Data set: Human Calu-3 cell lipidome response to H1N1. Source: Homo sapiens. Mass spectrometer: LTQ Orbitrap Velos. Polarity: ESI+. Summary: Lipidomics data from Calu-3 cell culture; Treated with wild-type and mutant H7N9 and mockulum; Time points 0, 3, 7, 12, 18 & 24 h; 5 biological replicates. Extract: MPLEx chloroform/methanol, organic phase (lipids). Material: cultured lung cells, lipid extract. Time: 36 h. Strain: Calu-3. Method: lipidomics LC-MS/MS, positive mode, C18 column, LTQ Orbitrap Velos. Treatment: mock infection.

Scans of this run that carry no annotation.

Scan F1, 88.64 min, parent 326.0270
strong (>30%): 265.9982 266.9955
medium (5-30%): 265.0464 308.2969
weak (<5%): 307.3123

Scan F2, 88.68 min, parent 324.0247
strong (>30%): 263.9585 265.0309
medium (5-30%): 305.2110 306.2970 307.1961
weak (<5%): 292.1123

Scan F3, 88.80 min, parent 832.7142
strong (>30%): 184.0083
medium (5-30%): 814.5835
weak (<5%): 184.9911 772.7458 773.6659 789.2380

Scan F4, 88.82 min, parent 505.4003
strong (>30%): 487.3607 488.2445 505.3959
medium (5-30%): 323.2466 445.1681 459.4898 463.2936 469.4294 473.1045 477.5209 489.3783 496.8133
weak (<5%): 179.0274 191.1876 269.2528 281.2214 297.1599 321.2105 325.3180 335.2123 345.2011 347.1865 367.2191 377.1865 379.2302 403.3730 404.3672 413.3470 427.0729 431.4600 443.2816 446.2050 446.8598 448.3960 449.3214 461.1859

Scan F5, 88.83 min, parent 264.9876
strong (>30%): 222.9764 223.9779 264.9868
medium (5-30%): 221.9924 224.9787
weak (<5%): 247.9719

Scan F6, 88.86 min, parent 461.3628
strong (>30%): 149.0231 222.9760 223.9771
medium (5-30%): 97.1014 101.9178 110.1334 114.8924 205.9674 207.9682 224.9804 292.2514 314.1581 335.7557 406.1365 457.1693 459.1898 461.3569

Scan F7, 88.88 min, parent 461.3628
strong (>30%): 443.3120 461.3629
medium (5-30%): 289.1359 303.1595 307.1856 401.1661 403.2767 404.9595 417.2438 419.2221 444.3033 459.3310
weak (<5%): 139.1677 141.1440 148.9706 181.1347 195.2481 197.0944 229.1814 278.9604 313.1717 333.1178 334.2474 336.3971 373.3289 376.1166 381.1056 387.0121 402.1630 415.3841 420.1180 426.1605 426.9595 433.2529 445.3844 452.4535

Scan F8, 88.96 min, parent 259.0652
strong (>30%): 199.1620 217.0627 241.1964 242.1233
medium (5-30%): 87.1057 90.0822 123.1043 133.1105 141.0962 143.1862 147.0017 149.0994 156.0262 157.0090 159.0429 161.1377 165.0793 167.2004 175.0465 177.0480 185.1433 188.1633 195.1837 198.1966 200.1548 201.0880 203.2301 215.1139 225.0754 230.1186 231.1668 250.2389
weak (<5%): 155.0681 163.1136 173.1126 180.9813

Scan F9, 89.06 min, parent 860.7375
strong (>30%): 184.0081
medium (5-30%): 185.0747 186.1210 773.6298 801.9720 842.5970 843.6198
weak (<5%): 757.8687 762.6508 772.7386 786.6365 816.4913 825.2452 851.7621

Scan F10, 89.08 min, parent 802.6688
strong (>30%): 184.0544
medium (5-30%): 742.5679
weak (<5%): 759.6373 784.6783 785.5217

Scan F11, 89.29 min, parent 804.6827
strong (>30%): 184.0246
medium (5-30%): 566.5874 591.3970 745.5363 786.5835 787.6997
weak (<5%): 637.3800 692.7416 717.5708 760.2517 767.4683 768.5869

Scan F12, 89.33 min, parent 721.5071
strong (>30%): 184.0200
medium (5-30%): 185.0676 533.4976 661.4575 663.1924 703.0365 703.7084 704.5360
weak (<5%): 493.4001 595.4443 599.2344 636.2230 674.3888 676.2076 678.5975 689.5009 692.9426

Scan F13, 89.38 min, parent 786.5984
strong (>30%): 183.9684
medium (5-30%): 726.7804 727.6150 768.5455
weak (<5%): 392.2285 743.2979 769.5973

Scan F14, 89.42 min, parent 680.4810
strong (>30%): 595.3275 620.3926 624.5115 662.3945 663.3767
medium (5-30%): 257.0827 264.3101 361.0509 366.2161 372.4276 395.4434 397.2332 473.5422 477.6978 480.3755 492.1950 493.2939 501.2356 543.2068 560.3849 567.6848 581.4185 583.5529 592.5104 598.4465 606.6139 607.6040 608.5641 617.6417 622.2291 623.7927 638.2401 651.8151 653.5585 671.7101 676.1561

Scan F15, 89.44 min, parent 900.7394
strong (>30%): 184.0562 601.1750 601.8269 841.6272 882.6716 883.8126
medium (5-30%): 233.1821 464.2520 490.3405 492.3870 504.4402 599.5234 603.6600 615.5475 619.5163 621.2607 628.6470 636.7593 709.5708 713.6754 715.7700 743.5464 754.7064 793.2953 801.7843 813.1511 840.7583 844.4784 862.5543 864.7516 878.4777
weak (<5%): 520.4620 633.3087 765.4274 825.0804 843.8365

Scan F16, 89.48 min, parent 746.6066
strong (>30%): 183.9947
medium (5-30%): 547.4125 605.6317 703.6003 728.4126 729.4473
weak (<5%): 686.3928

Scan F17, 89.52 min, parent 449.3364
strong (>30%): 389.0524 391.0775 431.3463
medium (5-30%): 289.2618 290.1760 291.2334 293.2471 308.9833 335.4126 361.3904 365.2942 366.4081 367.2352 377.3370 390.1794 392.0901 393.2889 403.3528 406.1133 407.5024 413.3982 417.3710 426.0725 432.3752
weak (<5%): 97.0846 142.1277 251.2429 271.3303 305.1331 321.2945 323.3340 329.3825 364.0867 369.1987 373.1713 414.2981

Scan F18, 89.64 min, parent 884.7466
strong (>30%): 184.0022
medium (5-30%): 824.7289
weak (<5%): 616.5983 848.6083 867.0090

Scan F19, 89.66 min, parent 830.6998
strong (>30%): 183.9594
weak (<5%): 573.4321 771.8000

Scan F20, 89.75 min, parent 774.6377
strong (>30%): 184.0191
medium (5-30%): 714.6926 731.6642 756.7460
weak (<5%): 633.5267 715.3741 732.8395 757.7426

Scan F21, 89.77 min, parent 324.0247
strong (>30%): 263.9510 264.9019
medium (5-30%): 277.1938 280.3376 282.1564 305.1761 306.2011 307.1674
weak (<5%): 249.2817 254.1434 268.1285 288.1512

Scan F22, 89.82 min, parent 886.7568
strong (>30%): 184.0242 868.6122
medium (5-30%): 185.1656 186.0248 504.4881 618.4664 629.4893 630.3750 701.8145 703.6599 733.5955 745.7258 799.7321 801.8735 804.4286 826.2360 826.9064 827.6600 844.0198 869.7798
weak (<5%): 417.5088 587.4548 604.5218 614.3690 616.5308 622.5443 667.6049 675.8728 702.4847 754.0778 791.3400 807.5942 811.7610 824.5575 828.7385 851.9531

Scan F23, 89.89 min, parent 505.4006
strong (>30%): 445.3005 487.4747 488.3896 496.8651
medium (5-30%): 255.1473 319.2479 347.3430 349.2552 365.4408 431.3541 444.4766 446.4343 447.3793 459.4806 460.3976 461.4355 469.4421 476.1099
weak (<5%): 281.1686 295.1631 297.2731 345.3449 351.3052 356.3946 375.3103 377.3247 378.2730 389.4127 412.3249 428.2161 429.3280 449.6919 463.3276 470.2121 473.3903 483.2646

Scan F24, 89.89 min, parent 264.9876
strong (>30%): 222.9763 223.9779 264.9868
medium (5-30%): 221.9924 224.9785
weak (<5%): 247.9717

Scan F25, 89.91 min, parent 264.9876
strong (>30%): 247.2159
medium (5-30%): 109.0875 149.0695 167.1045 181.0518 191.1924 205.1354 207.0948 209.1129 219.1761 221.2068 229.1501 246.2494
weak (<5%): 81.0721 113.1039 123.0686 129.0085 154.0811 161.9979 168.9646 173.2176 177.1264 189.1227 201.1204 208.1060 223.1241 236.2875

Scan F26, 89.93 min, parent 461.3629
strong (>30%): 149.0231 222.9760 223.9772
medium (5-30%): 95.0852 109.9676 119.0847 182.9379 205.9603 224.9787 290.7573 303.6901 339.2044 373.4460 429.1193 459.1891

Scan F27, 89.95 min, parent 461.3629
strong (>30%): 443.3945 461.3659
medium (5-30%): 141.1098 289.1950 303.1161 400.4671 401.1323 403.2508 405.2263 444.3980 452.2741 459.2095
weak (<5%): 155.1115 195.1493 205.0948 269.1934 293.2348 321.2745 329.2394 347.2803 349.2839 359.2242 363.4194 373.3835 383.0057 384.3477 385.2278 388.2119 402.0817 404.4404 415.4573 417.2851 420.0730 425.3302 445.6886 453.4193

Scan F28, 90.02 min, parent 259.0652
strong (>30%): 175.1766 199.1851 215.1068 217.0162 241.1766 242.1244
medium (5-30%): 101.0843 143.0190 147.1378 157.0273 159.1625 171.1803 185.1874 201.2027 203.0402 212.2588 213.1436 215.9983 229.0063 231.0986 240.1384
weak (<5%): 114.1315 121.1042 123.1477 127.0478 132.9513 165.0564 167.0827 181.1005 183.1947 196.2082 205.1995 222.2806 223.2599 227.2107

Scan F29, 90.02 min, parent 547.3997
strong (>30%): 305.1378
medium (5-30%): 133.0857 193.0129
weak (<5%): 263.0175
